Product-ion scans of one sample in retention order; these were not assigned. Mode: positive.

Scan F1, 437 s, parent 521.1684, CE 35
high (> 30 %): 283.0703
mid (5–30 %): 261.0883, 460.8117, 521.1690
low (≤ 5 %): 382.8339, 400.8444

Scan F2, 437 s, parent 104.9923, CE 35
high (> 30 %): 58.0651, 64.0158
mid (5–30 %): 95.0491, 104.9924

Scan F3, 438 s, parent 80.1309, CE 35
high (> 30 %): 62.0887
mid (5–30 %): 53.0386, 60.0746, 61.0920, 76.9240

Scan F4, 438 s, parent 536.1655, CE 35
high (> 30 %): 281.0514, 299.0622
mid (5–30 %): 73.0467, 91.0573, 149.0449, 167.0554, 344.9769, 359.0289, 415.0374, 503.1082

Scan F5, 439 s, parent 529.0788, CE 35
high (> 30 %): 283.0704
mid (5–30 %): 365.0737, 447.0771

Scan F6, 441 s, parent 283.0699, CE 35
high (> 30 %): 283.0703
low (≤ 5 %): 152.9592, 239.0442

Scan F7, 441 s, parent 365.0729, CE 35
high (> 30 %): 283.0704

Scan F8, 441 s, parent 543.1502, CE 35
high (> 30 %): 283.0703, 284.0732

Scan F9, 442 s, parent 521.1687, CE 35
high (> 30 %): 283.0705
mid (5–30 %): 261.0885, 521.1695

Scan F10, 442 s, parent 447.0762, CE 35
high (> 30 %): 283.0703
low (≤ 5 %): 365.0737

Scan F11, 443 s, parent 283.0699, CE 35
high (> 30 %): 66.9264, 73.9238, 104.9591, 174.8595, 239.1056

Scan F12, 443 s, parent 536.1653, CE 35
high (> 30 %): 281.0514, 299.0623
mid (5–30 %): 73.0465, 149.0448, 167.0552, 344.9772, 359.0293, 415.0378, 503.1090, 519.1406

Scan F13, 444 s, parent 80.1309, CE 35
high (> 30 %): 60.0745, 62.0887
mid (5–30 %): 53.0385, 61.0919, 64.0571

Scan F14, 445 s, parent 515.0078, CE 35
high (> 30 %): 104.9922, 186.9956, 268.9987
mid (5–30 %): 277.0529, 283.0700
low (≤ 5 %): 85.0642, 123.8484, 242.9622, 351.0020, 437.1927

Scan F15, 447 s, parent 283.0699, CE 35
high (> 30 %): 283.0703
low (≤ 5 %): 70.0261, 95.9540, 104.9925, 105.0868, 118.9716, 149.0650, 170.1337, 175.9842

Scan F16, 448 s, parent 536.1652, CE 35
high (> 30 %): 281.0513, 299.0621
mid (5–30 %): 73.0466, 149.0449, 167.0553, 344.9769, 359.0289, 415.0374, 503.1084, 519.1396

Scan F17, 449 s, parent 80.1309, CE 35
high (> 30 %): 62.0886
mid (5–30 %): 52.9579, 53.0385, 53.9616, 60.0745, 61.0919

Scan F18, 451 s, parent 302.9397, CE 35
high (> 30 %): 261.0889, 302.9406
mid (5–30 %): 92.9929, 246.9813, 262.0917

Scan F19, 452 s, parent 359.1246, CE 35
high (> 30 %): 359.1250
low (≤ 5 %): 78.9736, 115.9451, 132.0490, 222.0741, 239.1008

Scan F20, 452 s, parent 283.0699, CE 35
high (> 30 %): 283.0701
low (≤ 5 %): 75.8819, 76.8816, 184.8886, 243.7814

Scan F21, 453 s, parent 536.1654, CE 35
high (> 30 %): 281.0514, 299.0622
mid (5–30 %): 73.0467, 149.0449, 167.0553, 344.9768, 359.0287, 415.0374, 503.1088, 519.1397

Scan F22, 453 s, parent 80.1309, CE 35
high (> 30 %): 60.0744, 62.0886
mid (5–30 %): 53.0385, 61.0584, 61.0919

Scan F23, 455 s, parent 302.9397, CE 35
high (> 30 %): 302.9401
mid (5–30 %): 63.0443, 70.9787, 193.1453, 216.9755, 240.1975, 261.0885, 262.0913

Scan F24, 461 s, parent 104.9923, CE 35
high (> 30 %): 58.0651, 64.0157
mid (5–30 %): 64.0174, 95.0493

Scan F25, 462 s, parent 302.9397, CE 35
high (> 30 %): 302.9400
mid (5–30 %): 59.8940, 77.0739, 102.0599, 172.9245, 193.9749, 241.8001, 261.0883, 262.0913, 285.9575

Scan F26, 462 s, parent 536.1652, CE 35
high (> 30 %): 281.0517, 299.0625
mid (5–30 %): 73.0468, 149.0451, 167.0555, 344.9773, 359.0294, 415.0380, 503.1093, 519.1401

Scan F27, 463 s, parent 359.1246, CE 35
high (> 30 %): 359.1251
low (≤ 5 %): 80.9894, 117.9659, 221.8479, 222.0742, 239.1007, 341.0150, 341.1150

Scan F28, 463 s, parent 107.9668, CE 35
high (> 30 %): 54.0857, 65.0386, 80.0495, 81.0446, 91.0543, 93.0572

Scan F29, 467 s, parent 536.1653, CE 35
high (> 30 %): 281.0514, 299.0622
mid (5–30 %): 73.0467, 149.0449, 167.0554, 283.0307, 344.9770, 359.0290, 415.0374, 503.1082

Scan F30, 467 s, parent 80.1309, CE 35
high (> 30 %): 53.0384, 62.0886
mid (5–30 %): 60.0745

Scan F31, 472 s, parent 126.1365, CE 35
high (> 30 %): 62.0886, 80.0494, 81.0448, 108.0443, 109.0761, 126.1363
mid (5–30 %): 65.0869, 82.0651, 111.0873

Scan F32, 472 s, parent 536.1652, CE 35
high (> 30 %): 281.0514, 299.0622, 503.1094
mid (5–30 %): 73.0465, 149.0447, 167.0551, 344.9771, 359.0291, 415.0379, 519.1414

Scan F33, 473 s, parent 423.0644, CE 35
high (> 30 %): 365.1060
mid (5–30 %): 185.0426, 203.0529

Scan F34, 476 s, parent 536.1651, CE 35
high (> 30 %): 281.0514, 299.0623
mid (5–30 %): 73.0467, 91.0572, 149.0449, 167.0554, 344.9770, 415.0375, 503.1086, 519.1395

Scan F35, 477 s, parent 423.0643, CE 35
high (> 30 %): 365.1060
mid (5–30 %): 185.0425, 203.0529

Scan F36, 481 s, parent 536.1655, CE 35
high (> 30 %): 281.0514, 299.0622
mid (5–30 %): 73.0466, 149.0448, 167.0553, 344.9770, 359.0294, 415.0375, 503.1087, 519.1399

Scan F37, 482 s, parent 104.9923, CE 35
high (> 30 %): 58.0651, 64.0158, 95.0493

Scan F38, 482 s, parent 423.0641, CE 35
high (> 30 %): 365.1060
mid (5–30 %): 185.0423, 203.0527

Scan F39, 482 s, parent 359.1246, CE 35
high (> 30 %): 359.1251
low (≤ 5 %): 77.0234, 204.0626, 222.0739, 341.1147

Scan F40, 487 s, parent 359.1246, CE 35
high (> 30 %): 359.1251
low (≤ 5 %): 104.1068, 107.0012, 194.8420, 212.0696, 221.0895, 222.0740, 239.0998, 294.9708, 341.1139

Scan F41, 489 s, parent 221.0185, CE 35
high (> 30 %): 221.0190
mid (5–30 %): 75.9266, 93.9515, 103.9687, 120.0827, 155.8766, 210.2105

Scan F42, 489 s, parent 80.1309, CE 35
high (> 30 %): 53.0386, 62.0887
mid (5–30 %): 57.8964, 60.0746

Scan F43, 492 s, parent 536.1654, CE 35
high (> 30 %): 281.0515, 299.0623
mid (5–30 %): 73.0467, 149.0449, 167.0554, 283.0310, 344.9771, 359.0290, 415.0377, 503.1089

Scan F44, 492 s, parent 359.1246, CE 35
high (> 30 %): 359.1251
low (≤ 5 %): 84.9845, 104.1070, 142.9480, 191.0408, 222.0738, 239.1001, 244.8333, 341.1133, 349.3622

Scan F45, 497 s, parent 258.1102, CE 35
high (> 30 %): 104.1069
mid (5–30 %): 60.0807, 86.0963, 124.9998, 184.0734, 258.1106
low (≤ 5 %): 98.9842

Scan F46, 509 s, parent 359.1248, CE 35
high (> 30 %): 359.1251
low (≤ 5 %): 70.9605, 164.9299, 210.8616, 222.0742, 239.1006, 286.8114, 332.8181, 341.1139

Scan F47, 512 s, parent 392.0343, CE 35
high (> 30 %): 124.9375, 374.0242, 392.0350
mid (5–30 %): 142.9480, 149.0234, 256.9804, 290.0865
low (≤ 5 %): 125.0961, 180.0262

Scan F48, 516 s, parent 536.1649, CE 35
high (> 30 %): 281.0515, 299.0623
mid (5–30 %): 73.0467, 91.0573, 149.0450, 167.0554, 344.9772, 415.0378, 503.1090, 519.1399

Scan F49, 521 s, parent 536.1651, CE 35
high (> 30 %): 281.0514, 299.0622
mid (5–30 %): 73.0469, 149.0451, 167.0555, 344.9766, 359.0289, 415.0371, 503.1078, 519.1384

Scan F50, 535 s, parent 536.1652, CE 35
high (> 30 %): 281.0515, 299.0623
mid (5–30 %): 73.0467, 149.0450, 167.0554, 344.9770, 359.0292, 415.0374, 420.8983, 503.1085

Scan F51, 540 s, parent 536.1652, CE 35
high (> 30 %): 281.0519, 299.0626
mid (5–30 %): 73.0468, 149.0451, 167.0556, 344.9774, 359.0294, 415.0381, 503.1093, 519.1403

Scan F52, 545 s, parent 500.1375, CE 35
high (> 30 %): 142.0265

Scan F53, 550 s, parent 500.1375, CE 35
high (> 30 %): 142.0266
low (≤ 5 %): 178.2833

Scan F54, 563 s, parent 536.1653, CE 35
high (> 30 %): 149.0452, 281.0519, 299.0627
mid (5–30 %): 73.0468, 167.0556, 344.9774, 359.0298, 415.0383, 503.1096, 519.1409

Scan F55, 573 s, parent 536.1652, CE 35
high (> 30 %): 281.0515, 299.0623
mid (5–30 %): 73.0467, 149.0450, 167.0554, 344.9771, 359.0293, 415.0376, 503.1087, 519.1399

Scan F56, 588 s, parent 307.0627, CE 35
high (> 30 %): 243.0206, 261.0312
mid (5–30 %): 177.0098, 201.0098, 219.0204, 225.0098
low (≤ 5 %): 101.0084, 158.9991, 266.0369, 284.0472

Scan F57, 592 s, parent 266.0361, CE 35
high (> 30 %): 57.0755, 94.0753, 120.1242, 136.0618, 158.9724, 219.9455, 220.0217, 243.0211, 261.0314

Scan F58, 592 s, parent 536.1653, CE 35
high (> 30 %): 281.0518, 299.0626
mid (5–30 %): 73.0468, 149.0452, 167.0557, 344.9774, 359.0298, 415.0383, 503.1095, 519.1403

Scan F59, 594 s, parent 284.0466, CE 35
high (> 30 %): 243.0206, 261.0312
mid (5–30 %): 61.0811, 72.9233, 177.0102, 200.9839, 201.0104, 248.7808, 256.0395

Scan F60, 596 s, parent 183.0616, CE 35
high (> 30 %): 101.0084, 119.0191, 142.0351, 160.0457
mid (5–30 %): 100.0244, 118.0350, 118.9675, 120.0620, 124.0245, 137.0297

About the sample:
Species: Homo sapiens
Acquired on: Thermo Orbitrap Fusion Lumos Tribrid
Method: HILIC positive mode
Material: pre-infusion CD19 CAR-T cells
Clinical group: leukemia
Sample: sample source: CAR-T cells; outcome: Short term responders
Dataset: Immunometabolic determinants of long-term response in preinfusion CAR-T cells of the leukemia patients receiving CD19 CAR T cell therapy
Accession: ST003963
